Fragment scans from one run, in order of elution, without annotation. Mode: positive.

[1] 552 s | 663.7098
large (over 50%) | 495.265; 551.327; 607.393
medium (10 to 50%) | 439.204
small (up to 10%) | 327.077; 383.147; 576.611

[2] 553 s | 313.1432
large (over 50%) | 91.055; 149.023; 313.146
medium (10 to 50%) | 205.084
small (up to 10%) | 65.042; 121.026; 239.073; 295.226; 296.191

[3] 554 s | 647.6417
large (over 50%) | 640.633
medium (10 to 50%) | 347.186; 368.418; 385.225; 441.279; 441.317; 564.596; 591.435; 640.599; 640.655

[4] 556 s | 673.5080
large (over 50%) | 638.613
medium (10 to 50%) | 358.343; 673.517
small (up to 10%) | 564.603; 639.633; 640.644; 655.637; 656.629

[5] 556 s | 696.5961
large (over 50%) | 696.598
medium (10 to 50%) | 339.290; 397.367; 661.610
small (up to 10%) | 132.138; 341.304; 679.624

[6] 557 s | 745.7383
large (over 50%) | 467.535
medium (10 to 50%) | 466.536; 745.734
small (up to 10%) | 88.113; 354.410; 355.415; 604.537

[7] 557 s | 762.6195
large (over 50%) | 465.394; 680.618
medium (10 to 50%) | 184.074; 463.378; 489.391; 491.411; 547.475; 573.489; 575.503; 601.516

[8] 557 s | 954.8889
large (over 50%) | 564.606
medium (10 to 50%) | 641.625
small (up to 10%) | 279.160; 360.351; 640.628; 641.654; 676.673; 847.557; 894.685; 954.899

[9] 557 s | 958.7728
large (over 50%) | 680.619; 958.780
medium (10 to 50%) | 301.138; 900.745
small (up to 10%) | 184.073; 663.442; 663.465; 680.485

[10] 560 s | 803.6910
large (over 50%) | 413.265; 803.686
small (up to 10%) | 59.062; 412.450; 413.455; 688.629

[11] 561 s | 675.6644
large (over 50%) | 640.629
medium (10 to 50%) | 360.353; 675.666
small (up to 10%) | 658.640

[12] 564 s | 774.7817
large (over 50%) | 774.779
medium (10 to 50%) | 88.112; 339.288; 383.444
small (up to 10%) | 184.071; 338.303; 382.439; 384.443; 659.581; 739.687

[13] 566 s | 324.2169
large (over 50%) | 149.024; 324.219
medium (10 to 50%) | 205.088; 279.158
small (up to 10%) | 86.103; 139.051; 289.240; 307.178

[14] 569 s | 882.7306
large (over 50%) | 882.743
small (up to 10%) | 59.062; 88.112; 207.998; 480.552; 492.543; 623.520; 675.602; 697.613; 795.570

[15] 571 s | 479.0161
large (over 50%) | 88.113
medium (10 to 50%) | 89.116
small (up to 10%) | 268.299; 301.145; 372.092

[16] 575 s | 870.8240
large (over 50%) | 480.549; 592.638

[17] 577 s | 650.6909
large (over 50%) | 592.640; 650.692
medium (10 to 50%) | 59.063

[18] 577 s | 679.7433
large (over 50%) | 592.639
medium (10 to 50%) | 88.113; 679.745

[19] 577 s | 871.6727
large (over 50%) | 593.639; 871.683
medium (10 to 50%) | 480.548; 481.551; 592.637

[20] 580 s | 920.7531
large (over 50%) | 920.752
medium (10 to 50%) | 575.504; 603.533
small (up to 10%) | 491.371; 501.394; 735.641; 757.634; 764.639; 775.672; 885.793

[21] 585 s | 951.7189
large (over 50%) | 795.616
medium (10 to 50%) | 766.610; 805.627; 806.627; 806.660; 807.659; 851.615; 851.647; 905.729
small (up to 10%) | 877.723

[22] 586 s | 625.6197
large (over 50%) | 282.316
medium (10 to 50%) | 310.346; 608.617
small (up to 10%) | 132.139; 235.131; 284.337; 300.324; 301.318; 338.377

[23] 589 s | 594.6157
large (over 50%) | 594.615
medium (10 to 50%) | 548.609; 576.607
small (up to 10%) | 268.297; 282.304; 282.318; 296.294; 310.348; 338.376; 577.592

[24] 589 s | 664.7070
large (over 50%) | 496.269; 608.396; 664.703
medium (10 to 50%) | 440.204; 495.259; 551.327; 552.331; 606.654; 647.638
small (up to 10%) | 607.391

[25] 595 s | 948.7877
large (over 50%) | 948.783
medium (10 to 50%) | 493.384; 603.527
small (up to 10%) | 503.411; 505.422; 601.518; 763.675; 785.665; 792.679; 803.699

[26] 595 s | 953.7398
large (over 50%) | 848.788; 953.740
medium (10 to 50%) | 797.624; 853.648; 907.735
small (up to 10%) | 682.513; 768.617; 808.644; 808.671; 811.597

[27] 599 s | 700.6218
large (over 50%) | 683.596
medium (10 to 50%) | 143.016; 413.306; 700.625
small (up to 10%) | 115.022; 431.312; 509.584; 580.541

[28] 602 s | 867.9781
large (over 50%) | 563.795; 564.796; 612.878
medium (10 to 50%) | 523.481; 562.767; 565.803; 600.513; 611.885; 850.732
small (up to 10%) | 613.881

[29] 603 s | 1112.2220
large (over 50%) | 508.580
medium (10 to 50%) | 1076.934; 1094.949; 1112.218
small (up to 10%) | 534.589; 534.604; 650.636; 951.755; 1076.984; 1094.921

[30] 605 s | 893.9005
large (over 50%) | 825.688; 828.665
medium (10 to 50%) | 88.113; 549.492; 827.671; 828.640; 834.602; 858.691; 858.739; 876.728

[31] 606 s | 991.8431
large (over 50%) | 991.837
medium (10 to 50%) | 825.691
small (up to 10%) | 88.113; 373.210; 575.494; 825.720; 851.692; 974.631; 974.672; 974.707

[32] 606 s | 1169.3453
large (over 50%) | 1169.340
medium (10 to 50%) | 534.589; 535.596
small (up to 10%) | 59.061; 508.579; 1109.540

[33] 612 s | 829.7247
large (over 50%) | 829.726
medium (10 to 50%) | 550.594; 551.595; 573.487
small (up to 10%) | 261.222; 549.485; 551.497; 575.509; 811.713; 811.745

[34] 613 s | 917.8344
large (over 50%) | 917.831
medium (10 to 50%) | 88.112
small (up to 10%) | 89.079; 89.116; 649.718; 661.402; 829.719; 857.760; 899.777; 900.779

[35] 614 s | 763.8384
large (over 50%) | 116.143; 763.835
medium (10 to 50%) | 184.074; 676.748
small (up to 10%) | 648.716; 662.706; 676.716; 690.737; 745.775; 746.692

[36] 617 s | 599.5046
large (over 50%) | 599.503
medium (10 to 50%) | 563.633
small (up to 10%) | 95.085; 245.222; 263.238; 263.253; 265.244; 319.261; 543.499; 597.600

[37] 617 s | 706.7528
large (over 50%) | 706.746
medium (10 to 50%) | 648.698; 689.710
small (up to 10%) | 59.065; 184.077; 340.364; 633.673; 633.692; 660.729; 689.747

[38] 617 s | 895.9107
large (over 50%) | 88.114; 550.487; 827.760; 860.719; 878.713
medium (10 to 50%) | 89.116; 551.489; 827.699; 827.722; 879.765

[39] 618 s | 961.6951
large (over 50%) | 961.694
medium (10 to 50%) | 903.740
small (up to 10%) | 601.510; 625.518; 627.533; 639.490; 827.732; 879.721; 907.761; 917.725

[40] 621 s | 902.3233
large (over 50%) | 602.520
medium (10 to 50%) | 597.862; 601.518; 603.529; 604.539; 902.323
small (up to 10%) | 579.511; 605.548; 613.891; 884.780

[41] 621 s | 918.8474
large (over 50%) | 918.844
medium (10 to 50%) | 88.113; 613.890; 614.892
small (up to 10%) | 536.612; 612.887

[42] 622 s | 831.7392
large (over 50%) | 575.498; 831.745
medium (10 to 50%) | 536.609; 549.491; 551.497; 577.524
small (up to 10%) | 263.230; 313.275; 537.618; 549.464

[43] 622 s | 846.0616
large (over 50%) | 536.610; 575.493; 661.624
medium (10 to 50%) | 184.069; 547.459; 549.521; 573.468; 573.496
small (up to 10%) | 661.600

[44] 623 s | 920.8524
large (over 50%) | 614.894; 615.896
medium (10 to 50%) | 613.890; 616.895; 920.846
small (up to 10%) | 88.113; 536.609; 612.886

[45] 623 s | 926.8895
large (over 50%) | 536.612
medium (10 to 50%) | 604.536; 605.541; 627.527; 909.783
small (up to 10%) | 601.514; 603.531; 626.519; 629.545

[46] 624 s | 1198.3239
large (over 50%) | 536.610
medium (10 to 50%) | 1198.334
small (up to 10%) | 537.612; 537.646; 920.292

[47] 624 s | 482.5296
large (over 50%) | 328.358; 482.526
medium (10 to 50%) | 356.389
small (up to 10%) | 310.346; 338.381; 352.395; 357.391; 358.393

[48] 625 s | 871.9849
large (over 50%) | 184.076; 574.483; 598.499; 601.516; 687.620; 854.746
medium (10 to 50%) | 573.488; 575.508; 599.495; 599.525

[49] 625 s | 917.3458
large (over 50%) | 612.885; 613.891; 917.345
medium (10 to 50%) | 611.880; 614.895
small (up to 10%) | 914.408

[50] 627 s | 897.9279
large (over 50%) | 599.495; 600.500; 600.529; 601.510; 880.737
medium (10 to 50%) | 552.517; 576.514; 598.504; 602.538; 712.647

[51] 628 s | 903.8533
large (over 50%) | 602.520; 603.525; 604.529; 605.539
medium (10 to 50%) | 601.511; 606.543; 886.784
small (up to 10%) | 600.503; 630.547; 868.774

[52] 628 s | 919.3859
large (over 50%) | 613.890; 614.893
small (up to 10%) | 612.884; 615.895

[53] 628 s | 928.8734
large (over 50%) | 628.537; 629.542; 631.556; 911.797
medium (10 to 50%) | 601.513; 602.521; 603.528; 604.536; 605.541; 630.552

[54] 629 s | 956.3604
large (over 50%) | 956.363
small (up to 10%) | 59.065; 537.621; 603.524; 605.528; 630.539; 631.555; 674.525

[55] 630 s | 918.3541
large (over 50%) | 613.891; 918.352
medium (10 to 50%) | 614.896
small (up to 10%) | 612.886

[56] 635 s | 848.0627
large (over 50%) | 549.496; 550.483; 573.485; 575.496; 602.530; 662.615; 760.808; 760.846
medium (10 to 50%) | 548.478; 577.518

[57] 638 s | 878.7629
large (over 50%) | 577.516; 578.523; 579.526; 604.539; 605.542
medium (10 to 50%) | 576.507; 580.537; 581.540; 603.535
small (up to 10%) | 575.502

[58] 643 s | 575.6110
large (over 50%) | 575.618
medium (10 to 50%) | 279.160; 564.639
small (up to 10%) | 149.019; 150.024; 205.085; 206.095; 280.163; 319.262; 557.615

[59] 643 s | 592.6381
large (over 50%) | 575.619
small (up to 10%) | 83.086; 282.313; 284.319; 575.664; 590.770

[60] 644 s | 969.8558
large (over 50%) | 969.865
medium (10 to 50%) | 884.778
small (up to 10%) | 59.063; 564.642; 882.755; 909.787; 911.768; 911.805; 933.797

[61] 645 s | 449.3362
large (over 50%) | 59.064; 449.337

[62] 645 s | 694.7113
large (over 50%) | 579.532; 694.708
medium (10 to 50%) | 379.389; 676.695
small (up to 10%) | 319.336; 323.335; 337.346; 338.370; 371.359; 606.651

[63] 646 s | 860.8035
large (over 50%) | 563.538; 860.795
medium (10 to 50%) | 561.519; 587.540; 601.511; 675.633; 843.787
small (up to 10%) | 564.647; 575.503; 589.554

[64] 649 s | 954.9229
large (over 50%) | 564.642
medium (10 to 50%) | 633.582; 653.549; 655.566; 937.826
small (up to 10%) | 287.237; 605.551; 607.566; 627.535; 631.575

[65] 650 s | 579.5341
large (over 50%) | 301.140; 579.533

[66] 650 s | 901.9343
large (over 50%) | 602.519
medium (10 to 50%) | 601.516; 603.538; 604.536; 884.790
small (up to 10%) | 265.251; 599.498; 627.528; 884.747

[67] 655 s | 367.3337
large (over 50%) | 88.113
medium (10 to 50%) | 89.117; 367.338
small (up to 10%) | 147.118; 322.305

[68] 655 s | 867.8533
large (over 50%) | 579.534; 580.538

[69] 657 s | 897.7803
large (over 50%) | 897.787
small (up to 10%) | 690.663; 880.740

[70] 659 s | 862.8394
large (over 50%) | 563.539; 565.555; 589.555
medium (10 to 50%) | 561.524; 575.503; 577.521; 591.570; 603.535; 845.798
small (up to 10%) | 677.635

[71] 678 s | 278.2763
large (over 50%) | 149.023
medium (10 to 50%) | 98.975; 158.011; 205.086
small (up to 10%) | 121.027; 123.091; 218.025; 218.063

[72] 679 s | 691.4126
large (over 50%) | 413.266
medium (10 to 50%) | 301.140; 691.421

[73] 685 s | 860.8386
large (over 50%) | 860.838
medium (10 to 50%) | 561.564; 587.574; 589.595; 675.626
small (up to 10%) | 533.520; 563.574; 620.692; 843.638; 843.874

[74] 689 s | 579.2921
large (over 50%) | 301.140
medium (10 to 50%) | 579.292

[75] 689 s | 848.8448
large (over 50%) | 848.839
medium (10 to 50%) | 533.518; 549.483; 575.505; 575.579; 577.517; 577.591
small (up to 10%) | 519.512; 549.560; 551.500

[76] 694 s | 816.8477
large (over 50%) | 770.845
small (up to 10%) | 184.072; 631.576; 758.575; 798.833; 799.620

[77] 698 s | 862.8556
large (over 50%) | 862.859
medium (10 to 50%) | 533.530; 589.597; 591.608
small (up to 10%) | 519.519; 535.542; 561.560; 563.576; 575.575; 577.590

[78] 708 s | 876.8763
large (over 50%) | 577.517; 603.532; 605.622
medium (10 to 50%) | 533.527; 547.545; 577.591; 591.610; 691.649
small (up to 10%) | 575.497; 603.607

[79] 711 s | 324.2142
large (over 50%) | 149.023; 324.218
medium (10 to 50%) | 205.085; 279.158
small (up to 10%) | 86.099; 263.984; 264.020; 289.166; 307.197; 307.248

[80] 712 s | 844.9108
large (over 50%) | 844.909
medium (10 to 50%) | 798.881
small (up to 10%) | 184.073; 547.473; 659.594; 816.918; 826.894

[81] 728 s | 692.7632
large (over 50%) | 328.358; 414.270; 692.765
medium (10 to 50%) | 301.140; 302.143; 413.266; 577.520
small (up to 10%) | 356.388; 370.406; 538.596

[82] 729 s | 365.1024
large (over 50%) | 320.292
medium (10 to 50%) | 88.113; 128.953; 149.021; 185.040; 203.052; 244.911; 263.011; 264.137; 282.133

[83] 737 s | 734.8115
large (over 50%) | 734.810
medium (10 to 50%) | 184.072
small (up to 10%) | 244.262; 272.291; 282.316; 286.310; 300.327; 310.349; 312.360; 328.350

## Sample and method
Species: Mus musculus
Study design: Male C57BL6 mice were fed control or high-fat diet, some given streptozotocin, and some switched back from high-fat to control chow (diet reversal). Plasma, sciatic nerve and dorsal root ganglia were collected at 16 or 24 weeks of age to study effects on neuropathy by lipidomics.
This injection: strain: C57BL/6; treatment: high-fat diet; material: dorsal root ganglia; time: 16 weeks of age
Dataset: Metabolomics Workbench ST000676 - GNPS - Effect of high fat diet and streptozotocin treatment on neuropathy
